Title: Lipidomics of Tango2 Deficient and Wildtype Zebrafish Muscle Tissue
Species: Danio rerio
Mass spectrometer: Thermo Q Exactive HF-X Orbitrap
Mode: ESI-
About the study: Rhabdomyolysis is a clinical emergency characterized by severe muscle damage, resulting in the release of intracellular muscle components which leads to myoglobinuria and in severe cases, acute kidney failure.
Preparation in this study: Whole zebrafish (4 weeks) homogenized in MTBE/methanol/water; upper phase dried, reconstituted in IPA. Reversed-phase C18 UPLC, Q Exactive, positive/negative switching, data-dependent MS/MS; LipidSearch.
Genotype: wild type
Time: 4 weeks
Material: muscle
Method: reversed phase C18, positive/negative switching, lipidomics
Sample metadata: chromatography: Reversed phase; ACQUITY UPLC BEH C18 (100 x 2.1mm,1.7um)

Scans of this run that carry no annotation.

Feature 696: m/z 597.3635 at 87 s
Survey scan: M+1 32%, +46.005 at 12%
+++, >40%: [597.3662 / 356.1943 / 228.1357 / 215.8292 / 144.0768]
++, 10-40%: [385.2481 / 328.2245 / 314.1855 / 309.2312 / 252.2080 / 243.1465 / 225.1611 / 225.1361 / 210.1254 / 208.1362 / 186.1244 / 140.0714 / 129.0669 / 109.0398 / 87.0555]
+, <10%: [296.1722 / 155.0346]

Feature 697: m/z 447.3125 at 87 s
+++, >40%: [447.3124]
+, <10%: [434.1726 / 419.3181 / 406.9908 / 399.2916 / 248.3114 / 218.9792 / 149.0003 / 97.0649 / 87.0076 / 78.9580 / 73.0288 / 69.0335 / 59.0127 / 57.0335]

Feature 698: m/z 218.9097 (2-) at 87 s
+++, >40%: [199.0002 / 174.9895 / 146.0820 / 133.0654 / 88.0396]
++, 10-40%: [198.9812 / 191.0709 / 190.9893 / 178.9919 / 175.1137 / 175.0372 / 173.0603 / 170.9871 / 161.0599 / 132.8543 / 89.0235 / 87.0077 / 71.0173 / 71.0126 / 67.3189 / 60.5737 / 58.7120]

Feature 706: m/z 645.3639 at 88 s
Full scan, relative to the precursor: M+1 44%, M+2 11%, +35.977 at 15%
+++, >40%: [645.3619 / 404.1947 / 274.1207 / 256.1101 / 144.0769 / 140.0708 / 129.0663 / 87.0555]
++, 10-40%: [544.9002 / 515.2900 / 324.8775 / 276.1349 / 240.0850 / 225.1624 / 217.1353 / 200.0705 / 146.0596 / 130.0864 / 112.9843 / 86.0178 / 73.0396]

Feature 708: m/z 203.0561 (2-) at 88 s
+++, >40%: [99.0078]
++, 10-40%: [203.0561 / 159.0422 / 71.0129]
+, <10%: [185.0450 / 171.0294 / 155.0344 / 153.0187 / 145.0501 / 140.0107 / 129.0186 / 127.0395 / 126.0316 / 123.0082 / 113.0236 / 109.0287 / 95.0130 / 87.0440 / 87.0078 / 85.0285 / 75.0078 / 73.0285]

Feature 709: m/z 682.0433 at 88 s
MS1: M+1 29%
+++, >40%: [682.0430 / 453.0335 / 215.0201 / 213.0137]
++, 10-40%: [143.0108]
+, <10%: [650.0529 / 607.3560 / 452.9734 / 274.1215 / 60.9303 / 60.9274]

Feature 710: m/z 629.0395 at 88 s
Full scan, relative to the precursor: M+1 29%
+++, >40%: [629.0397]
++, 10-40%: [215.0164]
+, <10%: [609.5020 / 481.0083 / 404.0509 / 214.9909 / 60.9262]

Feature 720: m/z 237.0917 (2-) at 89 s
+++, >40%: [237.0916]
++, 10-40%: [79.9563]
+, <10%: [218.1950 / 216.9892 / 207.0813 / 193.0658 / 188.9969 / 106.9801 / 96.9591 / 80.9644 / 60.5997]

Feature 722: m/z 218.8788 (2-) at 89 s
+++, >40%: [198.9993 / 190.9899 / 178.9922 / 175.0371 / 174.9897 / 88.0393]
++, 10-40%: [199.0370 / 198.9814 / 170.9877 / 148.6271 / 146.0817 / 133.0648 / 132.9905 / 117.0340 / 110.1767 / 89.0229 / 87.0078 / 60.5750 / 60.5721 / 52.9525]

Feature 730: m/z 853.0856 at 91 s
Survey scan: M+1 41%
+++, >40%: [853.0829]
++, 10-40%: [747.3279 / 629.9764 / 484.0220 / 354.6753 / 348.2831 / 235.7507 / 213.0144 / 162.9194 / 112.9852]

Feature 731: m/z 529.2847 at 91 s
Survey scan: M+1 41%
+++, >40%: [529.2817]
++, 10-40%: [96.9591]
+, <10%: [301.7057 / 177.0536 / 163.0752 / 60.9252 / 57.0331 / 51.9349]

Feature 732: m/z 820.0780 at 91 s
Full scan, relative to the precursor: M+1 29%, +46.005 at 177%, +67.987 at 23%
+++, >40%: [820.0734]
++, 10-40%: [610.8486 / 551.9357 / 185.1928 / 58.0842]

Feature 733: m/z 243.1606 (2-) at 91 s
+++, >40%: [243.1594 / 181.1594]
++, 10-40%: [225.1496]
+, <10%: [226.1532 / 222.9998 / 222.9787 / 217.4207 / 202.9911 / 200.0560 / 199.9682 / 197.9516 / 194.9869 / 182.1620 / 153.0292 / 139.1113 / 130.0859 / 110.0237 / 97.0648 / 87.0072 / 85.0650 / 60.6335 / 59.0125]

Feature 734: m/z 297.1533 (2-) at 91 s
+++, >40%: [297.1533]
+, <10%: [301.6612 / 279.1969 / 277.0150 / 276.9855 / 256.9840 / 253.2172 / 253.1831 / 235.2075 / 230.0254 / 217.4115 / 198.0350 / 197.0277 / 183.0114 / 172.5622 / 171.8000 / 154.0618 / 96.9596 / 60.6328 / 59.0128 / 57.0335 / 55.5463]

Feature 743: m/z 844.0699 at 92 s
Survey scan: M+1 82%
+++, >40%: [796.5146 / 792.2794 / 696.9827 / 300.7612 / 219.0966 / 219.0718 / 123.1133 / 118.1565 / 112.9843 / 91.0315 / 68.9943 / 60.9250]

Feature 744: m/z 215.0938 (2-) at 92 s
+++, >40%: [219.0779 / 215.0904 / 194.9875 / 166.9925 / 153.1282 / 128.9954]
++, 10-40%: [238.8631 / 234.0576 / 197.1185 / 195.0064 / 171.1025 / 159.0423 / 143.1830 / 116.9942 / 115.0197 / 96.9591 / 86.6887 / 79.8248 / 78.9178 / 65.0561 / 60.5714 / 59.0128]

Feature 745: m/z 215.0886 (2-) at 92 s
+++, >40%: [194.9872 / 166.9924]
++, 10-40%: [215.0917 / 197.1183 / 196.8313 / 195.0067 / 171.1377 / 171.1023 / 167.0087 / 159.0426 / 153.1276 / 153.0919 / 128.9949 / 125.0959 / 116.9948 / 99.8214 / 64.9243 / 60.6874 / 60.6844]

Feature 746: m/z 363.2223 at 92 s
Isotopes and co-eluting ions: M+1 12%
+++, >40%: [363.2217 / 96.9592]
+, <10%: [342.9893 / 342.2221 / 335.8492 / 322.9940 / 302.9865 / 269.8775 / 204.2129 / 182.0418 / 177.9418 / 144.1102 / 132.8960 / 119.0065 / 79.9563]

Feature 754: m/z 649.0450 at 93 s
+++, >40%: [649.0457]
++, 10-40%: [435.0235]
+, <10%: [629.0377 / 580.0459 / 576.2698 / 367.8021 / 367.0158 / 353.0215 / 347.0107 / 244.7793 / 213.0154 / 192.1386 / 191.9735 / 185.0673 / 60.9229 / 60.9186 / 54.9045]

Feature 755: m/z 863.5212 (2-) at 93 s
+++, >40%: [215.9393]
++, 10-40%: [1456.3838 / 1313.0967 / 715.6443 / 580.0504 / 435.0165 / 367.0182 / 309.8633 / 242.7936 / 135.9345]

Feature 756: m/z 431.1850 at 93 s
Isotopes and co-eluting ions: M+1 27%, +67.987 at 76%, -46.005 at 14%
+++, >40%: [231.0750 / 199.0378 / 173.0580]
++, 10-40%: [431.1873 / 411.0052 / 390.9988 / 355.1707 / 187.0986 / 78.9581]
+, <10%: [370.9938 / 350.9875 / 301.7069 / 255.0270 / 232.0742 / 188.1192 / 171.0567 / 166.1237 / 163.0159]

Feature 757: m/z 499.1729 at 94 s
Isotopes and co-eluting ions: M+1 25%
+++, >40%: [216.0408 / 216.0146 / 112.9845 / 96.9593 / 68.9945]
++, 10-40%: [174.8858 / 79.9565 / 59.0126]

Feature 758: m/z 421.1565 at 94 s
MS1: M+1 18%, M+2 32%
+++, >40%: [216.0313 / 216.0042]
++, 10-40%: [421.1555 / 340.9885]

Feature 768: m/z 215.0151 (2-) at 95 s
+++, >40%: [215.0142 / 194.9871 / 166.9923]
++, 10-40%: [301.8155 / 301.6581 / 278.1357 / 219.6284 / 219.0840 / 219.0539 / 197.1182 / 195.0065 / 186.9988 / 182.8608 / 171.1025 / 159.0427 / 153.1281 / 152.5119 / 128.9954 / 96.9589 / 73.0283 / 60.9249 / 60.9219]

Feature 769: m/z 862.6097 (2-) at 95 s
+++, >40%: [219.0925]
++, 10-40%: [762.4529 / 528.2393 / 276.6419 / 233.7235 / 213.0152 / 118.0561 / 105.0746 / 71.5662 / 60.5717]

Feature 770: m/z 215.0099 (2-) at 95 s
+++, >40%: [219.0677 / 215.0137 / 194.9870 / 171.1020 / 166.9921 / 153.1277 / 128.9947]
++, 10-40%: [209.6396 / 197.1179 / 195.0059 / 159.0422 / 156.9474 / 147.0047 / 138.3515 / 116.9949 / 114.0240 / 96.9592 / 87.8295 / 56.5158 / 56.2335 / 51.2441]

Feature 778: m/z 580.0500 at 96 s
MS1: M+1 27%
+++, >40%: [580.0502]
+, <10%: [560.0432 / 559.0363 / 540.0328 / 491.0492 / 367.0355 / 217.2188]

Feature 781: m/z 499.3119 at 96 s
+++, >40%: [499.3100]
++, 10-40%: [218.1628 / 112.9849 / 96.9593 / 68.9946]
+, <10%: [478.9945 / 347.8187 / 165.2022 / 164.0260]

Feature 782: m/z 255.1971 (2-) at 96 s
+++, >40%: [255.1969]
+, <10%: [235.0006 / 229.0029 / 218.1533 / 218.1277 / 214.9928 / 211.2073 / 211.1701 / 211.0991 / 193.1610 / 161.6653 / 160.7200 / 145.7799 / 112.9842 / 92.9949 / 77.9185 / 77.4313 / 68.9946 / 60.6023 / 59.2498 / 57.0336 / 51.5194]

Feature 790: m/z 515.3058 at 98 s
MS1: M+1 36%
+++, >40%: [515.3057]
++, 10-40%: [96.9591]
+, <10%: [301.1266 / 215.8249 / 151.9021 / 116.8984 / 86.0517 / 70.9264]

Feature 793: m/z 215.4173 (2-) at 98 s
+++, >40%: [219.0795 / 194.9877 / 166.9926]
++, 10-40%: [228.6086 / 218.0834 / 197.1189 / 195.0057 / 172.1448 / 171.1022 / 164.9955 / 159.0430 / 153.1281 / 128.9950 / 125.8724 / 116.9943 / 115.0198 / 101.7895 / 101.0603 / 62.9290 / 60.5699]

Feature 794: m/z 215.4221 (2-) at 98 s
+++, >40%: [219.0672 / 194.9870 / 166.9920 / 153.1277 / 128.9949]
++, 10-40%: [197.1174 / 195.0065 / 171.1025 / 169.9630 / 167.0087 / 159.0422 / 125.8727 / 115.0195 / 114.0231 / 99.8707 / 96.9590 / 78.9178 / 64.5091 / 60.5704 / 59.0127]

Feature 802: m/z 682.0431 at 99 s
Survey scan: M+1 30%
+++, >40%: [682.0447 / 453.0339 / 215.0314]
++, 10-40%: [215.0057 / 213.0151 / 143.0106 / 60.9273]
+, <10%: [648.4002 / 388.8837 / 241.2278 / 239.0116 / 229.0093 / 203.2285 / 145.0134 / 67.8917]

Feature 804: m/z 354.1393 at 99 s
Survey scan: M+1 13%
+++, >40%: [354.1382 / 246.1503]
++, 10-40%: [215.7475]
+, <10%: [217.0068 / 205.0052 / 177.0790 / 124.0066 / 96.9586 / 80.9638 / 79.9562]

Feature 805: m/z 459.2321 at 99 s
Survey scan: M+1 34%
+++, >40%: [459.2298 / 245.0908 / 191.1076]
++, 10-40%: [217.2217]
+, <10%: [273.9469 / 78.9577]

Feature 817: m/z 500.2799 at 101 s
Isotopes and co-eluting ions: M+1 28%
+++, >40%: [275.2024]
++, 10-40%: [215.1204]
+, <10%: [481.0085 / 479.8279 / 461.0029 / 431.5240 / 333.2751 / 284.2625 / 265.9890 / 242.0812 / 231.2113 / 218.1570 / 215.0959 / 150.9198 / 112.9846 / 96.9591 / 94.9740 / 78.9581 / 60.8932 / 59.0129]

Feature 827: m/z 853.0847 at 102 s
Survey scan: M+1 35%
+++, >40%: [853.0902]
++, 10-40%: [701.4442 / 213.0148 / 60.9254]
+, <10%: [565.8231 / 112.9851]

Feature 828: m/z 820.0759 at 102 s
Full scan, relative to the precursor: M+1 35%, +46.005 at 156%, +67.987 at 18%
+++, >40%: [820.0775]
++, 10-40%: [701.6627 / 701.5019 / 60.9279 / 60.9246 / 60.9201]

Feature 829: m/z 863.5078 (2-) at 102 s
+++, >40%: [435.0185 / 216.3925 / 216.3657]
++, 10-40%: [786.0753 / 301.7047 / 290.4189 / 180.2307 / 137.6442]

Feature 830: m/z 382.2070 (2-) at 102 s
+++, >40%: [382.2056]
++, 10-40%: [216.3623 / 79.9563]
+, <10%: [216.3878 / 129.1042 / 124.0061 / 106.9798 / 101.5871 / 81.9266 / 80.9640 / 60.6998]

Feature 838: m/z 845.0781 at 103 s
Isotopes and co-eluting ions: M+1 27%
+++, >40%: [845.0718]
++, 10-40%: [205.0397 / 111.9818 / 97.9891]

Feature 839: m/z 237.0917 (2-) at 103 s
+++, >40%: [237.0916]
++, 10-40%: [79.9564]
+, <10%: [217.9935 / 217.0103 / 216.9895 / 215.9179 / 207.0802 / 197.0031 / 193.0661 / 161.3825 / 106.9799 / 80.9642 / 62.7584 / 60.7463 / 60.7434 / 60.6219 / 59.9792]

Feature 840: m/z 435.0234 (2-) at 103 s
+++, >40%: [435.0234]
+, <10%: [415.0161 / 395.0068 / 374.9927 / 367.0205 / 354.9911 / 347.0122 / 327.0046 / 306.9978 / 264.4286 / 216.0668 / 215.9264 / 215.8900 / 215.8591 / 153.5318 / 152.9961 / 75.5001 / 66.7189 / 63.6875 / 60.9253 / 60.7423]

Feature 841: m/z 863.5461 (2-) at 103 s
+++, >40%: [215.5619]
++, 10-40%: [354.0585 / 353.1148 / 318.5896 / 215.5886 / 213.0143 / 127.3903 / 62.3977 / 60.7896]
+, <10%: [375.2121 / 107.1959]

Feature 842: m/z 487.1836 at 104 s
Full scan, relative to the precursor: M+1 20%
+++, >40%: [487.1826 / 259.1072 / 73.0397]
+, <10%: [406.1951 / 173.0578]

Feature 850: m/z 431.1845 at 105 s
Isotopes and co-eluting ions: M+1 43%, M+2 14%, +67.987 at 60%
+++, >40%: [231.0750 / 199.0379 / 173.0583]
++, 10-40%: [411.0080 / 390.9948 / 163.0161 / 152.9952 / 78.9583 / 60.9241]
+, <10%: [371.0009 / 355.1691 / 272.9470 / 230.0459 / 207.9200 / 187.0974 / 88.0448 / 87.0077 / 77.8992]

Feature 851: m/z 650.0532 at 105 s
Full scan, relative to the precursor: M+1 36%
+++, >40%: [650.0505]
++, 10-40%: [435.0216 / 213.0135]
+, <10%: [616.8019 / 436.0238 / 417.0316 / 405.3720 / 399.3994 / 387.0256 / 301.7067 / 242.9828 / 229.1419 / 174.0083 / 73.0167]

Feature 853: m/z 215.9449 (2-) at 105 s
+++, >40%: [219.0520 / 172.9923 / 125.8725]
++, 10-40%: [201.7133 / 199.6557 / 157.8626 / 143.8948 / 94.6540 / 73.3530 / 70.3871 / 60.5728]

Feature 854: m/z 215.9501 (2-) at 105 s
+++, >40%: [219.0443 / 172.9921 / 125.8723]
++, 10-40%: [163.6250 / 154.0351 / 115.0202 / 114.0475 / 88.0393 / 75.9168 / 60.5723 / 60.5693 / 58.4807 / 50.0843]

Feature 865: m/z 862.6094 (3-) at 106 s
+++, >40%: [218.9751]
++, 10-40%: [2494.2722 / 1196.2439 / 435.0189]

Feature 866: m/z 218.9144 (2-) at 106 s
+++, >40%: [199.0000 / 198.9820 / 190.9919 / 178.9930 / 174.9893]
++, 10-40%: [175.0381 / 170.9877 / 135.0251 / 132.9901 / 97.8551 / 88.0396 / 73.8818 / 60.5724 / 58.8634]

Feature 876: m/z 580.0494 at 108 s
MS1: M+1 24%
+++, >40%: [580.0503]
+, <10%: [560.0421 / 559.0361 / 491.0457 / 473.6575 / 471.0219 / 367.0349 / 266.2454 / 80.9642 / 79.9559]

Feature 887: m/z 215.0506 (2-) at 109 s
+++, >40%: [194.9878 / 166.9927]
++, 10-40%: [234.4711 / 197.1189 / 195.0063 / 182.8595 / 171.1024 / 169.1593 / 167.0075 / 159.0424 / 157.8635 / 153.1274 / 153.0920 / 128.9953 / 125.8729 / 116.9949 / 96.9593 / 91.7752 / 73.0287 / 60.9251 / 60.9218 / 59.0129]

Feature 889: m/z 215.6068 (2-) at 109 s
+++, >40%: [194.9869 / 166.9920 / 125.8727]
++, 10-40%: [219.0772 / 219.0444 / 219.0124 / 195.0054 / 180.9784 / 171.1018 / 159.4069 / 159.0413 / 157.8625 / 153.1274 / 145.4965 / 141.7376 / 128.9946 / 116.9949 / 101.1845 / 86.4752 / 77.4724 / 58.9814]

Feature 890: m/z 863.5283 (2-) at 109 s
+++, >40%: [702.3765 / 435.0180]
++, 10-40%: [1244.7920 / 702.2656 / 445.3997 / 419.0013 / 286.8306 / 198.2941 / 183.2002 / 157.2795 / 148.4737 / 143.3219 / 132.7196]

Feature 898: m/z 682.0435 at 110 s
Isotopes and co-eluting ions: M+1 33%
+++, >40%: [682.0433 / 453.0340 / 215.0256]
++, 10-40%: [650.0517 / 213.0146 / 143.0110]
+, <10%: [538.0988 / 274.7561 / 239.0115 / 229.0100 / 60.9272]

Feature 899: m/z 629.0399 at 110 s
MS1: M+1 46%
+++, >40%: [629.0397]
++, 10-40%: [215.1332]
+, <10%: [609.0388 / 521.0278 / 501.0088 / 481.0044 / 419.7826 / 301.7040 / 215.7807 / 147.1136 / 137.8254 / 135.9648 / 115.8383 / 107.8889 / 60.8873]

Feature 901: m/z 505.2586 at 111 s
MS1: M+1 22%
+++, >40%: [277.2178]
++, 10-40%: [215.7522 / 152.9956]
+, <10%: [227.0315 / 141.1676 / 78.9581 / 60.0050]

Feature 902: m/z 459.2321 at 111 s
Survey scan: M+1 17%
+++, >40%: [459.2307 / 245.0909]
++, 10-40%: [191.1073]
+, <10%: [441.1313 / 438.9872 / 301.7019 / 253.0634 / 233.1144 / 78.9580 / 71.0605]

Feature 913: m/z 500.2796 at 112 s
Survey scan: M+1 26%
+++, >40%: [275.2022]
+, <10%: [242.0806 / 231.2122 / 224.0685 / 217.9438 / 217.9170 / 168.0426 / 78.9581 / 59.0129]
